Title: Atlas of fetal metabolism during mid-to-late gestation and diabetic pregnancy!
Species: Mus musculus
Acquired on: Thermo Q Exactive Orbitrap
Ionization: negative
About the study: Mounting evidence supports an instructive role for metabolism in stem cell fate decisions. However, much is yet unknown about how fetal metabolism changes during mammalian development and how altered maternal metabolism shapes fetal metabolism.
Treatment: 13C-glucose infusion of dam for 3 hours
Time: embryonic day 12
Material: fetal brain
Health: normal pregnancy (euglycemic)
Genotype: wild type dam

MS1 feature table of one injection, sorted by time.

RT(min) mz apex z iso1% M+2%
7.92 148.0260 6.4e4 - - -
7.92 842.2949 6.4e4 1 75 109
7.92 266.0404 5.5e4 - - -
7.92 243.0742 5.4e4 - - -
7.92 287.1005 5.3e4 - - -
7.92 167.0337 4.8e4 - - -
7.92 148.0751 4.7e4 - - -
7.92 147.0597 4.5e4 - - -
7.92 209.0685 4.3e4 - - -
7.92 148.0383 4.0e4 - - -
7.92 423.0287 3.8e4 - - -
7.92 514.1823 3.6e4 - - -
7.92 218.0344 3.2e4 - - -
7.92 118.9500 3.0e4 - - -
7.92 149.0047 2.9e4 - - -
7.97 148.0987 2.1e5 - - -
7.97 174.0660 1.5e5 - - -
7.97 243.9539 1.1e5 - - -
7.97 180.9509 9.7e4 - - -
7.97 96.9420 9.1e4 - - -
7.97 146.9996 9.0e4 - - -
7.97 337.1273 6.7e4 - - -
7.97 131.9902 6.7e4 - - -
7.97 96.9549 6.4e4 - - -
7.97 146.0583 6.0e4 - - -
7.97 132.0072 4.7e4 - - -
7.97 449.1055 4.5e4 - - -
7.97 250.0925 3.7e4 - - -
7.97 181.9907 3.1e4 - - -
7.97 171.0364 3.0e4 - - -
7.97 76.0301 2.5e4 - - -
8.02 156.0288 2.0e5 - - -
8.02 343.1264 1.8e5 - - -
8.02 182.8989 1.1e5 - - -
8.02 174.0076 1.0e5 - - -
8.02 96.9779 8.8e4 - - -
8.02 217.0820 6.0e4 - - -
8.02 133.0259 5.5e4 - - -
8.02 343.0902 5.5e4 - - -
8.02 177.0394 4.8e4 - - -
8.02 173.0918 4.0e4 - - -
8.02 130.0860 3.9e4 - - -
8.02 645.2145 3.6e4 - - -
8.02 283.1044 3.4e4 - - -
8.02 184.8946 2.6e4 - - -
8.02 117.0543 1.9e4 - - -
8.02 233.1021 1.9e4 - - -
8.07 175.0366 1.9e5 - - -
8.07 334.1247 1.8e5 - - -
8.07 132.0234 1.4e5 - - -
8.07 132.0336 1.3e5 - - -
8.07 116.0056 9.7e4 - - -
8.07 96.9576 7.9e4 - - -
8.07 351.0930 7.5e4 - - -
8.07 132.0217 5.6e4 - - -
8.07 213.0158 4.8e4 - - -
8.07 191.0080 4.0e4 - - -
8.07 134.0518 3.7e4 - - -
8.07 462.1481 2.5e4 - - -
8.12 316.0987 1.3e5 - - -
8.12 131.0812 1.1e5 - - -
8.12 142.0495 9.8e4 - - -
8.12 317.1020 9.3e4 - - -
8.12 397.1286 8.8e4 - - -
8.12 89.0423 8.6e4 - - -
8.12 357.1057 8.1e4 - - -
8.12 301.0644 7.5e4 - - -
8.12 283.0973 7.0e4 - - -
8.12 349.0873 5.9e4 - - -
8.12 117.0090 4.9e4 - - -
8.12 303.0712 4.8e4 - - -
8.12 90.0456 4.1e4 - - -
8.12 247.0384 3.5e4 - - -
8.12 94.9915 3.2e4 - - -
8.12 176.0207 2.9e4 - - -
8.12 401.0142 2.8e4 - - -
8.17 159.0285 2.0e5 - - -
8.17 132.0343 1.3e5 - - -
8.17 132.0240 1.1e5 - - -
8.17 287.0489 1.1e5 - - -
8.17 131.0335 1.0e5 - - -
8.17 71.0124 9.3e4 - - -
8.17 147.0756 8.0e4 - - -
8.17 392.0954 7.5e4 - - -
8.17 374.0847 6.4e4 - - -
8.17 243.0978 6.2e4 - - -
8.17 337.0774 4.2e4 - - -
8.17 196.0213 3.7e4 - - -
8.17 236.0766 3.3e4 - - -
8.17 296.0813 3.0e4 - - -
8.17 132.0183 2.9e4 - - -
8.17 304.0771 2.6e4 - - -
8.17 143.0699 2.2e4 - - -
8.17 230.9853 1.7e4 - - -
8.22 304.0434 1.4e5 - - -
8.22 191.0880 1.1e5 - - -
8.22 154.0109 1.1e5 - - -
8.22 132.0444 9.4e4 - - -
8.22 162.0394 8.0e4 - - -
8.22 305.0468 5.7e4 - - -
8.22 306.0499 5.6e4 - - -
8.22 129.0567 5.4e4 - - -
8.22 181.0133 5.3e4 - - -
8.22 191.0257 5.1e4 - - -
8.22 354.0716 4.6e4 - - -
8.22 162.0217 4.4e4 - - -
8.22 155.0142 3.5e4 - - -
8.22 191.0551 3.2e4 - - -
8.22 319.0776 2.0e4 - - -
8.22 105.9345 1.9e4 - - -
8.27 99.0073 1.9e5 - - -
8.27 274.1039 1.8e5 1 21 15
8.27 280.1031 1.4e5 - - -
8.27 337.0405 1.4e5 - - -
8.27 558.0625 1.2e5 - - -
8.27 390.9804 9.7e4 - - -
8.27 83.0124 8.2e4 - - -
8.27 382.9947 7.7e4 - - -
8.27 149.0327 6.0e4 - - -
8.27 372.9697 6.0e4 - - -
8.27 364.9840 5.5e4 - - -
8.27 218.0297 5.3e4 - - -
8.27 260.0227 4.6e4 - - -
8.27 208.9480 4.3e4 - - -
8.27 208.0453 4.3e4 - - -
8.27 307.0533 4.2e4 - - -
8.27 209.0610 4.1e4 - - -
8.27 206.0120 3.6e4 - - -
8.27 248.9830 3.2e4 - - -
8.27 304.0603 2.9e4 - - -
8.27 389.9841 2.3e4 - - -
8.27 144.0288 2.2e4 - - -
8.27 114.9566 1.6e4 - - -
8.32 366.0424 1.8e5 - - -
8.32 355.0510 1.1e5 - - -
8.32 224.0225 1.1e5 1 27 -
8.32 191.0095 9.3e4 - - -
8.32 191.0114 8.6e4 - - -
8.32 313.0033 7.9e4 - - -
8.32 391.0314 7.5e4 - - -
8.32 80.9733 7.0e4 - - -
8.32 408.0457 6.5e4 - - -
8.32 203.0661 6.5e4 - - -
8.32 426.0550 6.3e4 - - -
8.32 147.0226 5.9e4 - - -
8.32 273.0013 4.5e4 - - -
8.32 302.9954 4.2e4 - - -
8.32 343.0190 4.1e4 - - -
8.32 146.9832 3.8e4 - - -
8.32 217.0147 3.0e4 - - -
8.32 213.0008 2.4e4 - - -
8.38 427.0523 2.3e5 - - -
8.38 393.0937 1.5e5 - - -
8.38 190.9894 8.6e4 - - -
8.38 604.1287 7.5e4 - - -
8.38 147.0087 6.1e4 - - -
8.38 229.0824 6.1e4 - - -
8.38 291.0118 4.5e4 - - -
8.38 129.0017 3.9e4 - - -
8.38 208.9959 3.6e4 - - -
8.38 94.9689 2.6e4 - - -
8.38 79.9555 2.4e4 - - -
8.38 399.0409 2.4e4 - - -
8.43 843.1342 2.3e5 - - -
8.43 209.9940 2.2e5 - - -
8.43 150.9931 2.1e5 - - -
8.43 210.0172 2.0e5 - - -
8.43 210.0193 1.9e5 - - -
8.43 443.0453 1.8e5 - - -
8.43 210.0378 1.5e5 - - -
8.43 248.0404 1.4e5 - - -
8.43 182.9357 1.2e5 - - -
8.43 182.9881 1.0e5 - - -
8.43 289.9942 1.0e5 - - -
8.43 654.0811 9.8e4 - - -
8.43 182.9553 9.3e4 - - -
8.43 288.0052 7.0e4 - - -
8.43 189.0505 6.5e4 - - -
8.43 190.9469 5.9e4 - - -
8.43 499.0405 5.1e4 - - -
8.43 515.0541 4.2e4 - - -
8.43 247.9840 3.8e4 - - -
8.43 326.0378 3.5e4 - - -
8.43 315.0495 3.0e4 - - -
8.43 328.0447 2.8e4 - - -
8.43 249.1489 2.0e4 - - -
8.49 303.5359 2.2e5 2 54 -
8.49 614.0997 1.9e5 1 32 21
8.49 817.1087 1.8e5 1 38 -
8.49 613.1378 1.4e5 1 34 -
8.49 508.0596 1.3e5 1 54 -
8.49 361.0170 1.2e5 1 30 -
8.49 171.0399 1.2e5 - - -
8.49 305.5429 1.0e5 2 32 -
8.49 253.0494 9.8e4 - - -
8.49 379.0275 8.2e4 - - -
8.49 305.0409 7.7e4 - - -
8.49 490.0499 6.1e4 - - -
8.49 421.1151 5.7e4 - - -
8.49 178.0338 5.6e4 - - -
8.49 253.0128 5.6e4 - - -
8.49 628.0552 4.8e4 - - -
8.49 306.5464 4.7e4 - - -
8.49 279.0352 4.5e4 - - -
8.49 616.1478 4.0e4 - - -
8.49 265.9857 3.9e4 - - -
8.49 188.0190 3.4e4 - - -
8.49 102.9688 3.3e4 - - -
8.49 282.0452 2.7e4 - - -
8.49 207.0503 2.1e4 - - -
8.54 562.0819 2.3e5 - - -
8.54 273.0376 1.9e5 - - -
8.54 637.0568 1.7e5 - - -
8.54 210.0397 1.5e5 - - -
8.54 431.0378 1.3e5 1 26 -
8.54 122.0233 1.3e5 - - -
8.54 773.1179 1.3e5 - - -
8.54 209.9497 1.1e5 - - -
8.54 210.0638 9.8e4 - - -
8.54 73.0281 9.4e4 - - -
8.54 96.9759 8.6e4 - - -
8.54 168.9895 8.1e4 - - -
8.54 465.9997 6.6e4 1 31 -
8.54 150.0386 6.5e4 - - -
8.54 171.9995 5.3e4 - - -
8.54 364.0266 5.1e4 - - -
8.54 275.0446 4.4e4 - - -
8.54 400.0544 3.6e4 - - -
8.54 131.0246 3.5e4 - - -
8.54 191.0497 3.5e4 - - -
8.54 212.5064 2.9e4 - - -
8.54 448.0033 2.0e4 - - -
8.54 176.0271 2.0e4 - - -
8.59 243.0267 2.2e5 - - -
8.59 115.0490 2.0e5 - - -
8.59 120.0279 2.0e5 - - -
8.59 429.0314 1.5e5 - - -
8.59 346.0548 1.4e5 - - -
8.59 373.0285 1.2e5 - - -
8.59 703.1008 1.0e5 - - -
8.59 430.0346 7.5e4 - - -
8.59 286.0327 6.7e4 - - -
8.59 80.9637 5.4e4 - - -
8.59 404.0598 5.2e4 - - -
8.59 202.0711 5.1e4 - - -
8.59 290.9671 3.7e4 - - -
8.59 117.0039 3.1e4 - - -
8.59 151.0419 3.0e4 - - -
8.59 447.9898 3.0e4 - - -
8.59 117.0320 3.0e4 - - -
8.59 117.0514 3.0e4 - - -
8.59 78.9554 2.7e4 - - -
8.59 74.0314 2.3e4 - - -
8.59 200.0021 2.0e4 - - -
8.59 182.9763 2.0e4 - - -
8.59 158.9238 1.9e4 - - -
8.64 219.9771 1.8e5 - - -
8.64 398.1293 1.7e5 1 16 -
8.64 193.0269 1.6e5 - - -
8.64 139.9650 1.5e5 - - -
8.64 633.0842 1.1e5 - - -
8.64 139.9990 8.3e4 - - -
8.64 233.0772 6.7e4 - - -
8.64 514.0475 6.7e4 - - -
8.64 140.0190 5.2e4 - - -
8.64 254.6971 4.2e4 - - -
8.64 455.5734 2.7e4 - - -
8.64 146.0267 2.4e4 - - -
8.70 163.0235 1.4e5 - - -
8.70 141.0075 1.2e5 - - -
8.70 179.9961 8.7e4 - - -
8.70 774.1030 8.6e4 - - -
8.70 323.0770 6.9e4 - - -
8.70 167.9960 5.6e4 - - -
8.70 655.0672 4.3e4 - - -
8.70 467.0897 4.2e4 - - -
8.70 567.0397 4.1e4 - - -
8.70 708.0588 4.1e4 - - -
8.70 172.0239 3.8e4 - - -
8.70 350.0489 3.2e4 - - -
8.70 464.0953 3.1e4 - - -
8.70 240.0175 2.8e4 - - -
8.70 448.1118 2.5e4 - - -
8.70 177.9664 2.3e4 - - -
8.75 444.0309 2.3e5 - - -
8.75 340.9967 1.8e5 - - -
8.75 563.0674 1.7e5 - - -
8.75 704.0865 1.5e5 - - -
8.75 140.0031 1.1e5 - - -
8.75 845.1058 1.1e5 - - -
8.75 585.0506 9.6e4 - - -
8.75 295.0806 8.0e4 - - -
8.75 223.9931 7.6e4 - - -
8.75 180.0032 6.5e4 - - -
8.75 160.0237 6.3e4 - - -
8.75 726.0686 6.2e4 - - -
8.75 246.0248 6.1e4 - - -
8.75 190.0347 5.9e4 - - -
8.75 260.0882 5.8e4 - - -
8.75 140.0012 5.6e4 - - -
8.75 140.0324 5.5e4 - - -
8.75 195.9683 4.3e4 - - -
8.75 179.9905 3.9e4 - - -
8.75 464.0043 3.7e4 - - -
8.75 318.9776 3.4e4 - - -
8.75 318.9856 3.1e4 - - -
8.75 276.0830 2.9e4 - - -
8.75 184.9534 2.8e4 - - -
8.75 159.0652 2.0e4 - - -
8.80 149.0263 2.1e5 - - -
8.80 217.9881 1.7e5 - - -
8.80 266.0876 1.5e5 - - -
8.80 219.0611 1.2e5 - - -
8.80 182.8963 1.1e5 - - -
8.80 351.0986 9.8e4 - - -
8.80 104.0330 7.6e4 - - -
8.80 295.9656 6.9e4 - - -
8.80 407.1062 6.8e4 - - -
8.80 274.1403 5.6e4 - - -
8.80 139.9887 5.4e4 - - -
8.80 347.0390 5.1e4 - - -
8.80 246.0723 4.8e4 - - -
8.80 303.0939 4.8e4 - - -
8.80 150.0296 4.2e4 - - -
8.80 201.0509 3.4e4 - - -
8.80 231.0265 3.4e4 - - -
8.80 324.9940 2.6e4 - - -
8.80 94.9545 2.5e4 - - -
8.80 492.1175 2.2e4 - - -
8.80 232.0211 2.0e4 - - -
8.85 161.0078 2.3e5 - - -
8.85 379.0068 1.7e5 - - -
8.85 140.0295 1.6e5 - - -
8.85 400.9886 1.5e5 - - -
8.85 184.9668 4.5e4 - - -
8.85 221.0592 3.3e4 - - -
8.85 182.9295 3.3e4 - - -
8.85 248.0772 2.2e4 - - -
8.90 259.9700 1.9e5 - - -
8.90 297.9548 1.3e5 - - -
8.90 322.0437 1.2e5 - - -
8.90 320.0744 1.1e5 - - -
8.90 229.0109 1.0e5 - - -
8.90 140.0171 8.4e4 - - -
8.90 252.9236 7.0e4 - - -
8.90 217.0455 5.8e4 - - -
8.90 252.0384 5.4e4 - - -
8.90 284.0075 5.3e4 - - -
8.90 364.0646 5.1e4 - - -
8.90 96.9560 4.7e4 - - -
8.90 96.9640 4.5e4 - - -
8.90 182.0084 4.0e4 - - -
8.90 194.9959 3.7e4 - - -
8.90 231.0178 2.5e4 - - -
8.90 336.0695 2.5e4 - - -
8.90 127.0498 1.9e4 - - -
8.96 288.9960 2.1e5 - - -
8.96 357.9466 1.6e5 - - -
8.96 455.9234 9.7e4 - - -
8.96 574.9596 7.3e4 - - -
8.96 203.0663 7.0e4 - - -
8.96 377.9210 5.2e4 - - -
8.96 523.9975 3.8e4 - - -
8.96 694.9190 3.8e4 - - -
8.96 511.9611 2.9e4 - - -
8.96 287.9942 2.8e4 - - -
8.96 234.9128 2.6e4 - - -
9.01 307.0064 2.0e5 - - -
9.01 96.9583 1.4e5 - - -
9.01 395.9995 1.3e5 - - -
9.01 433.9413 1.2e5 - - -
9.01 238.8934 1.2e5 - - -
9.01 220.8828 1.2e5 - - -
9.01 96.9425 1.0e5 - - -
9.01 98.9724 1.0e5 - - -
9.01 531.9179 1.0e5 - - -
9.01 122.9055 1.0e5 - - -
9.01 280.0125 9.3e4 - - -
9.01 96.9715 8.1e4 - - -
9.01 264.0718 7.9e4 - - -
9.01 489.9921 7.5e4 - - -
9.01 96.9707 6.1e4 - - -
9.01 272.9233 5.0e4 - - -
9.01 387.1163 4.9e4 - - -
9.01 553.9000 4.8e4 - - -
9.01 253.9969 3.3e4 - - -
9.01 397.0782 3.3e4 - - -
9.01 325.1835 2.3e4 - - -
9.01 94.9694 2.1e4 - - -
9.06 135.0606 2.0e5 - - -
9.06 260.0251 2.0e5 - - -
9.06 135.0019 1.9e5 - - -
9.06 161.0442 1.6e5 - - -
9.06 363.0185 1.5e5 - - -
9.06 512.8209 1.4e5 - - -
9.06 285.0182 1.4e5 - - -
9.06 236.9018 1.3e5 - - -
9.06 360.0085 1.3e5 - - -
9.06 308.0567 1.2e5 - - -
9.06 196.9497 1.2e5 - - -
